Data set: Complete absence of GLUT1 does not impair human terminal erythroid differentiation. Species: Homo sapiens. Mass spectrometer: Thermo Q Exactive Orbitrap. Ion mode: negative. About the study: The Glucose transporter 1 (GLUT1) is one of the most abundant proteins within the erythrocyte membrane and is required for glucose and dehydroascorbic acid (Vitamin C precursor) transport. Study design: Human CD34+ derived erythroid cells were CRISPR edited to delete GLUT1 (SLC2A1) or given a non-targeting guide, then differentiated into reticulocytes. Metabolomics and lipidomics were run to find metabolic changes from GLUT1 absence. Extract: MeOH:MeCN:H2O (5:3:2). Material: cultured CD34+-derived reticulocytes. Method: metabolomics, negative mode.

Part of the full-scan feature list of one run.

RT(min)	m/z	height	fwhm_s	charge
1.84	421.187	8.9e4	2	-
1.84	127.000	2.1e5	9	1
1.84	157.122	2.0e5	30	-
1.84	211.046	1.5e5	2	-
1.84	378.241	8.4e4	8	1
1.85	223.028	9.2e5	3	1
1.85	89.023	3.9e5	14	-
1.85	241.039	2.2e5	3	-
1.85	224.027	1.2e5	3	-
1.85	83.023	1.1e5	55	-
1.86	144.044	4.5e5	2	1
1.86	237.098	8.1e4	9	-
1.88	231.175	3.1e5	2	1
1.88	307.158	2.3e5	1	1
1.88	151.039	1.3e5	2	-
1.89	265.148	4.8e6	2	1
1.89	297.153	7.4e5	2	1
1.89	339.181	4.6e5	2	1
1.89	249.149	1.6e5	2	-
1.89	138.018	1.4e5	3	-
1.89	375.158	1.3e5	2	-
1.89	333.135	1.3e5	2	-
1.89	350.125	8.4e4	1	-
1.89	221.118	7.7e6	2	1
1.89	289.106	4.4e5	2	1
1.89	247.170	2.3e5	3	1
1.89	291.160	2.0e5	2	1
1.89	279.077	1.2e5	2	-
1.89	169.086	1.1e5	2	-
1.89	303.121	9.4e4	2	-
1.89	125.096	7.8e4	2	-
1.90	327.181	1.8e5	2	1
1.90	325.166	7.7e4	4	1
1.91	177.091	1.3e5	2	1
1.91	313.165	9.9e4	2	-
1.91	309.171	6.7e6	2	1
1.91	377.158	1.4e5	3	1
1.91	281.176	1.1e5	3	1
1.91	409.096	8.1e4	3	1
1.91	279.162	7.7e4	4	-
1.92	213.149	2.4e5	3	1
1.92	215.165	1.1e5	3	1
1.93	325.184	2.0e6	2	1
1.93	353.200	1.2e6	2	1
1.93	269.176	6.0e5	2	1
1.93	162.055	1.9e5	2	-
1.93	117.927	1.7e5	12	-
1.93	464.314	1.6e5	5	1
1.93	311.186	1.4e5	3	1
1.93	243.160	1.3e5	2	-
1.93	199.133	1.0e5	3	-
1.93	277.144	8.6e4	2	1
1.93	152.034	8.1e4	2	-
1.94	397.226	5.5e5	2	1
1.94	265.181	1.8e5	3	1
1.94	235.133	7.5e4	2	-
1.94	307.155	3.0e5	2	1
1.94	441.252	3.0e5	2	1
1.94	407.280	1.0e5	2	-
1.94	287.129	8.0e4	1	-
1.95	339.200	1.6e6	2	1
1.95	361.163	5.2e5	2	1
1.95	485.279	1.9e5	1	1
1.95	351.134	1.6e5	2	1
1.95	291.160	1.4e5	2	-
1.95	114.933	1.1e5	27	-
1.95	375.179	9.9e4	2	1
1.95	529.305	9.7e4	1	1
1.95	377.137	7.7e4	2	1
1.96	293.176	4.3e7	2	1
1.96	236.105	6.1e6	2	1
1.96	221.154	4.0e6	2	1
1.96	587.358	2.9e6	1	1
1.96	220.146	9.3e5	2	-
1.96	329.152	9.0e5	2	1
1.96	356.171	5.7e5	2	1
1.96	609.341	5.1e5	1	1
1.96	393.101	2.9e5	2	1
1.96	378.153	2.4e5	2	-
1.96	599.320	1.9e5	1	1
1.96	625.314	8.3e4	1	-
1.96	701.447	7.8e4	2	1
1.96	337.205	7.6e5	1	1
1.96	209.154	4.1e5	2	1
1.96	277.181	3.5e5	1	1
1.96	603.354	2.3e5	1	1
1.96	387.286	2.0e5	2	1
1.96	635.464	1.2e5	1	1
1.96	767.466	9.5e4	1	-
1.97	309.171	4.3e6	2	1
1.97	217.086	2.0e6	2	1
1.97	473.282	1.1e6	1	1
1.97	317.179	3.7e5	1	1
1.97	353.156	9.1e4	1	-
1.97	372.166	8.4e4	2	-
1.97	297.047	4.6e5	3	-
1.97	381.231	3.7e5	2	1
1.97	263.165	1.5e5	2	-
1.97	321.210	1.3e5	2	-
1.97	298.046	9.0e4	3	-
